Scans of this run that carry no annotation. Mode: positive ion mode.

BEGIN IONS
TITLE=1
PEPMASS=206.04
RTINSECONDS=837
123.081 50
124.084 100
END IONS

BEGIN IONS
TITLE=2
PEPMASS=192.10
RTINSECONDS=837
103.058 100
132.904 38
END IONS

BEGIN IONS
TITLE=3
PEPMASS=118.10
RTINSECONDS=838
57.936 5
58.065 100
59.073 22
59.929 25
61.928 11
71.933 11
72.937 18
76.930 32
END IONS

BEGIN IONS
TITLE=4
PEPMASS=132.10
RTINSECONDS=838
61.927 6
62.929 100
84.949 9
90.903 9
103.956 56
END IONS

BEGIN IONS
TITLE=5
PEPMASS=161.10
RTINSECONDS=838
55.934 14
78.923 17
91.056 41
114.955 21
118.043 10
133.070 100
146.082 70
161.099 73
END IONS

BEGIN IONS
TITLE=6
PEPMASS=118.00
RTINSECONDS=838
58.065 100
59.073 18
59.929 17
61.928 9
72.933 10
76.933 12
END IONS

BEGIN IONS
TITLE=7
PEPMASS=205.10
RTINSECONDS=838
93.071 5
95.086 5
121.104 5
123.080 100
END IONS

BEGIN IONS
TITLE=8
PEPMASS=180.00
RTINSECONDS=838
66.952 100
END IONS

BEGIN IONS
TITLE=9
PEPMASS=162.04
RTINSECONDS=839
57.934 16
70.063 13
73.028 100
99.971 9
115.963 7
116.070 39
116.079 7
END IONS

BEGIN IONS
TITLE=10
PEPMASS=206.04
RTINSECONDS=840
80.055 14
124.083 100
124.092 45
END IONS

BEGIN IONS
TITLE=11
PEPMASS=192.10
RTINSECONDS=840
192.173 100
END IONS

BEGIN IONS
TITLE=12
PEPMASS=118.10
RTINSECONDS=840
58.066 100
59.074 24
59.929 11
61.926 10
72.937 13
76.935 14
END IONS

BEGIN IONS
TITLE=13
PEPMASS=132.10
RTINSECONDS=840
61.928 8
62.929 100
90.905 17
103.955 40
END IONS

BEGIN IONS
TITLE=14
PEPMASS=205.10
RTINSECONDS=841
67.060 5
77.036 7
123.080 100
149.024 5
END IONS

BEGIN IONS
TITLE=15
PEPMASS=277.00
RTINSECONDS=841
175.108 100
217.160 28
217.860 56
END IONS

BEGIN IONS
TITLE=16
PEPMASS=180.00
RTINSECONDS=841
134.036 100
END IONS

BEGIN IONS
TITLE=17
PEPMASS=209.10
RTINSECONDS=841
132.904 100
209.099 26
END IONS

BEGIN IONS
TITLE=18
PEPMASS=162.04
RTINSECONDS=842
57.934 25
70.064 16
73.027 100
98.962 5
99.970 8
102.941 8
116.070 53
144.064 13
146.094 26
END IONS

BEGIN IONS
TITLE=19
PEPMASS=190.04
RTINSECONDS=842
103.960 100
END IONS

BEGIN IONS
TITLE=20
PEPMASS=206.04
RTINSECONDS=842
73.025 17
106.067 62
123.081 44
124.085 100
END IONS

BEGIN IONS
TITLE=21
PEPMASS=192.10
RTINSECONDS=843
132.904 100
END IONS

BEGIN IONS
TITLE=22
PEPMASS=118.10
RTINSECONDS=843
57.935 13
58.066 100
59.073 28
59.929 18
61.928 12
71.928 6
72.937 6
76.932 19
END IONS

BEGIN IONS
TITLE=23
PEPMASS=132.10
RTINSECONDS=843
62.929 100
71.934 4
90.900 14
90.940 5
103.959 50
END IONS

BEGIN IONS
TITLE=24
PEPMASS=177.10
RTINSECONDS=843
57.933 16
59.930 11
65.042 6
72.940 24
94.899 91
115.055 8
121.028 39
135.925 46
149.021 100
177.097 47
END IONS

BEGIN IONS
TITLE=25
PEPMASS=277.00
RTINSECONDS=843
133.101 29
137.068 10
165.051 11
221.116 100
259.200 14
END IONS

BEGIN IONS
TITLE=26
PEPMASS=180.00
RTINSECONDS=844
136.082 100
END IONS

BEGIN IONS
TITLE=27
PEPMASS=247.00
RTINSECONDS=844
205.857 100
END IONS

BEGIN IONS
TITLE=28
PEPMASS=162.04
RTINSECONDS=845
57.933 4
73.029 100
73.953 6
98.960 11
99.970 9
102.935 7
116.068 19
146.094 16
END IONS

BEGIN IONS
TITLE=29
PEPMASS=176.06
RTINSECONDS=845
93.904 100
END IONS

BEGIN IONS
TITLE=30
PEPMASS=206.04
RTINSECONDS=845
123.077 100
124.082 43
END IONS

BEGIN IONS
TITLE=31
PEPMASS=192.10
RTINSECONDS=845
63.929 100
END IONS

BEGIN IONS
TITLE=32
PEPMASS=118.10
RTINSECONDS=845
58.065 100
59.073 23
59.931 10
59.938 6
61.926 11
72.937 7
76.933 23
END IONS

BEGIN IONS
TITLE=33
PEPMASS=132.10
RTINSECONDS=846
61.926 9
62.929 100
90.897 12
90.907 7
103.955 28
END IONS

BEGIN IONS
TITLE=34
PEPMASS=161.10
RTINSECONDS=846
59.927 17
98.969 7
131.059 16
133.065 50
133.096 25
146.087 100
161.103 46
END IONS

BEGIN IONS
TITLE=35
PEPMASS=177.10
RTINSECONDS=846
59.048 14
94.900 44
129.070 9
135.926 67
149.024 100
159.114 5
END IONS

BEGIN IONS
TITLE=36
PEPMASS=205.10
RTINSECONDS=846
55.054 4
123.081 100
187.144 8
END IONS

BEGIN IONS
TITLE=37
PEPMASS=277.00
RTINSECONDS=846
57.068 8
109.098 45
213.161 48
235.167 100
END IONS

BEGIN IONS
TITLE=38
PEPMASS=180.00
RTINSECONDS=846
180.101 100
END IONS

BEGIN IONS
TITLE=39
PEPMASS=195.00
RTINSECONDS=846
65.040 17
77.037 70
95.049 77
121.028 57
128.062 7
149.056 19
154.927 8
163.076 25
167.068 100
177.107 26
END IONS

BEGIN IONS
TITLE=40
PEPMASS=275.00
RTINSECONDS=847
95.084 81
141.070 49
173.101 27
183.174 84
217.110 61
257.209 100
END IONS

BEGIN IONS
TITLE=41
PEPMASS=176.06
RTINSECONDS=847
131.071 100
END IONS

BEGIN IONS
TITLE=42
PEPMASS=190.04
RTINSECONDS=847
108.077 100
END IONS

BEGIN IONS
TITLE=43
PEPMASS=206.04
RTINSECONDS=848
123.082 40
124.086 100
END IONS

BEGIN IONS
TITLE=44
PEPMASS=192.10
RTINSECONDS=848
192.108 33
192.140 100
END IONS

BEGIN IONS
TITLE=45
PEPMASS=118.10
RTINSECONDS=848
58.065 100
59.074 24
59.930 31
61.926 18
72.936 13
76.933 34
END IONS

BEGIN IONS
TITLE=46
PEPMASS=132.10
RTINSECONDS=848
61.927 11
62.930 100
90.898 17
103.958 16
END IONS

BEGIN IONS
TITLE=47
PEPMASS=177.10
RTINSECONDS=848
57.933 25
59.932 17
94.898 100
121.027 24
131.081 31
135.927 67
149.023 13
149.030 30
159.078 21
END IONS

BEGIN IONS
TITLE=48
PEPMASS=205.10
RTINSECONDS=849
95.085 10
105.078 4
117.072 15
123.079 100
149.022 7
END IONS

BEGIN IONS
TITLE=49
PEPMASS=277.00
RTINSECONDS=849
57.071 5
91.055 5
131.085 6
159.080 6
159.118 6
177.091 7
179.107 24
183.123 5
219.137 6
235.169 100
END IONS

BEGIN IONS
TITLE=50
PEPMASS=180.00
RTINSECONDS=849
77.036 100
END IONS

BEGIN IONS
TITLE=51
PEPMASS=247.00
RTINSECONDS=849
247.119 100
247.168 42
247.195 20
END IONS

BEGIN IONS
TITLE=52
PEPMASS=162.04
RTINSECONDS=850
57.934 28
70.064 18
73.028 100
115.957 27
116.073 60
132.053 27
144.086 15
145.062 26
146.064 28
146.092 21
END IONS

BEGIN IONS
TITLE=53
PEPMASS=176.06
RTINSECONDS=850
93.896 84
130.065 98
134.099 100
134.111 100
161.083 73
END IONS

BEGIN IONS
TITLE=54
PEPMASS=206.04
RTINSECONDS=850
123.077 100
124.083 89
END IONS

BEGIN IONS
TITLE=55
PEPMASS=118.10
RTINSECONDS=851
55.937 5
58.065 100
59.074 23
59.931 21
61.928 6
71.929 10
72.937 6
76.932 8
92.059 8
END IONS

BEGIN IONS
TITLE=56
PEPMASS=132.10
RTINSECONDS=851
61.928 14
62.930 100
90.903 5
103.954 21
END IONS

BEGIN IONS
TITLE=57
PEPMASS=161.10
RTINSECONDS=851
77.037 39
91.054 38
105.072 47
121.064 64
127.062 38
128.058 32
131.045 39
133.065 46
145.062 55
146.072 100
END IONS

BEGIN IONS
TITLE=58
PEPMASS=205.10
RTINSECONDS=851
77.042 9
79.055 5
91.059 10
103.053 8
123.079 100
END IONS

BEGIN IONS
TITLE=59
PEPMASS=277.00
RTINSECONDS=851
57.068 9
117.067 4
131.081 6
159.082 8
159.115 7
179.106 21
183.117 10
219.138 7
235.171 100
235.207 6
END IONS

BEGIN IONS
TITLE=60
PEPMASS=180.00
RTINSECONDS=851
180.102 100
END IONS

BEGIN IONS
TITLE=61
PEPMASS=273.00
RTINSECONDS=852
231.130 100
END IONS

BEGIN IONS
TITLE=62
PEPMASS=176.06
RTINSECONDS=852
176.143 100
END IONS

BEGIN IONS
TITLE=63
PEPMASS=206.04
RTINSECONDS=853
73.033 77
103.056 61
124.080 100
END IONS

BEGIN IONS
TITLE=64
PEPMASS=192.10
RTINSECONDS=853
192.102 100
END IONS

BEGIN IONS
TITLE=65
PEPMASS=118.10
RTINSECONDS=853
57.933 9
58.065 100
59.072 50
59.931 22
61.928 20
71.932 13
72.933 6
72.938 16
76.932 19
END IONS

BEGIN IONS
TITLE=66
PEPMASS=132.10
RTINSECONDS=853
61.926 9
62.928 100
102.951 13
103.955 54
END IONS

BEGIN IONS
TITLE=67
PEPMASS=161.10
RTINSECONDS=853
73.927 11
89.035 8
91.055 20
103.050 4
118.049 5
133.063 19
145.070 41
161.099 100
END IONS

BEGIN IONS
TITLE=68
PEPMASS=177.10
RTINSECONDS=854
57.936 19
59.930 15
91.051 9
91.054 19
94.892 10
94.901 31
129.068 42
135.916 29
135.927 60
149.022 100
END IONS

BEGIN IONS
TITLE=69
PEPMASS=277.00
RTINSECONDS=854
131.082 27
151.111 14
159.117 11
235.170 100
END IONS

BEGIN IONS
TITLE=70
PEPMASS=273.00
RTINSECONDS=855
164.871 66
164.879 97
175.144 100
END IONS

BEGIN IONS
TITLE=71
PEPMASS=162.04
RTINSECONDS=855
57.933 14
73.028 100
98.961 13
99.969 22
115.966 10
116.068 24
116.079 24
126.966 13
143.964 7
144.062 14
END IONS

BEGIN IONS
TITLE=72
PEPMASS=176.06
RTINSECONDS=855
130.072 72
146.097 57
160.113 100
161.116 60
END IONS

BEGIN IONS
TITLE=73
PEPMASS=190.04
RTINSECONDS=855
103.952 100
END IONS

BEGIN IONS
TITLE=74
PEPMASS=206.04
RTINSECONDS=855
73.028 31
123.081 20
124.083 100
150.022 66
END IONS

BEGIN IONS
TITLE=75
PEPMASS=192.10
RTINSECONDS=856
132.900 100
END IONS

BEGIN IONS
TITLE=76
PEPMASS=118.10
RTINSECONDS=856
58.065 100
59.070 19
59.930 30
61.927 18
63.930 6
71.929 5
72.935 28
76.932 28
100.956 9
END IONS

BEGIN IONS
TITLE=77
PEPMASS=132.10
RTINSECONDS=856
61.928 23
62.929 100
71.926 9
90.903 10
102.956 5
103.955 25
END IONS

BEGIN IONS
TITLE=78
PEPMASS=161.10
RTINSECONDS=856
133.062 100
133.100 18
146.077 28
146.092 38
161.096 30
END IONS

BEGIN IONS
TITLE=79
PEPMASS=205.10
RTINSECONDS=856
67.053 6
93.033 8
107.043 5
121.024 6
123.079 62
149.023 100
END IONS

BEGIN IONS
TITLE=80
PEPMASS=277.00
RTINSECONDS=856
57.940 17
111.878 23
122.975 24
179.957 58
183.033 20
207.966 21
235.164 100
264.028 12
END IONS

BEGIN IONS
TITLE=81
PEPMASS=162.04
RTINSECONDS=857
57.935 39
70.065 11
73.027 100
115.962 18
116.067 16
116.075 34
146.099 53
END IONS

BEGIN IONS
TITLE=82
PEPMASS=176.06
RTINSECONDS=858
144.082 84
146.095 85
160.110 100
END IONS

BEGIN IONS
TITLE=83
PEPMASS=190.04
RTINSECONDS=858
102.958 33
103.963 22
176.913 100
END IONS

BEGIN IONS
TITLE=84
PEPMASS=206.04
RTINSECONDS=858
124.078 24
124.094 8
149.022 27
150.025 100
END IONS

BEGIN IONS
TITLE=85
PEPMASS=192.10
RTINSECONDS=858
192.178 100
END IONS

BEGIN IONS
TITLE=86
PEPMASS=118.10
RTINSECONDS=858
58.065 100
59.073 19
59.930 23
61.926 6
76.931 11
89.938 4
END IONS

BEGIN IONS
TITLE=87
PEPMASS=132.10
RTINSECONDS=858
62.928 100
103.955 55
END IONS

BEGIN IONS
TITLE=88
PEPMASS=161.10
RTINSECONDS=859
55.936 9
77.040 76
79.057 21
114.952 12
133.066 100
146.086 42
END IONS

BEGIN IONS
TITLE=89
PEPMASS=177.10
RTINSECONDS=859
65.038 53
94.896 75
121.025 48
135.927 76
149.020 100
END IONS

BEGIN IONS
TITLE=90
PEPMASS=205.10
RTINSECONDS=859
65.041 8
93.033 8
95.081 5
117.959 8
121.032 7
123.081 72
149.022 100
END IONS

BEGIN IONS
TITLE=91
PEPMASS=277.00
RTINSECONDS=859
85.099 50
119.051 30
122.973 30
151.970 100
235.180 83
END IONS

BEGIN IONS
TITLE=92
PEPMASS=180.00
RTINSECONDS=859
73.024 100
END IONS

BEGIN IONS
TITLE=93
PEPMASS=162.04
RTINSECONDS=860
58.943 8
70.062 20
73.027 71
98.962 5
116.070 100
143.969 12
146.098 9
END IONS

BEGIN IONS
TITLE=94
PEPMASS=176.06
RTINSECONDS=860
176.117 100
176.147 33
END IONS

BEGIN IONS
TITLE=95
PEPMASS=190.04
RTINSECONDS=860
62.930 31
103.957 100
END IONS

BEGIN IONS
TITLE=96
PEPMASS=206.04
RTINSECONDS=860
124.085 81
150.026 100
END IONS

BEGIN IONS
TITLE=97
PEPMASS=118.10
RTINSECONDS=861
55.936 10
58.065 100
59.069 4
59.075 19
59.930 16
72.935 17
76.931 21
89.940 10
98.957 5
END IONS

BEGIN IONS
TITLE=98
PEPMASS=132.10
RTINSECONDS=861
61.929 6
62.928 100
103.954 25
END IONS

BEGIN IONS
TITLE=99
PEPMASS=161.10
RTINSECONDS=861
57.931 52
77.039 9
106.062 10
133.067 80
145.070 24
146.078 24
146.088 24
161.104 100
END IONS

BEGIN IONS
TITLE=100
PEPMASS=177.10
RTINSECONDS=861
57.935 33
65.039 18
77.033 19
79.052 13
81.074 7
91.057 21
94.900 100
107.085 23
135.925 81
149.022 99
END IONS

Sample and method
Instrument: ABI Sciex 5600 TripleTOF
Preparation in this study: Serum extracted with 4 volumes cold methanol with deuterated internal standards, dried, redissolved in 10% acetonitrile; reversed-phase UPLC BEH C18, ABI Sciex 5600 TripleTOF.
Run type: standard
Run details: chromatography: Reversed phase; ACQUITY UPLC BEH C18 (100 x 2.1mm,1.7um); material: Blood (serum)
Title: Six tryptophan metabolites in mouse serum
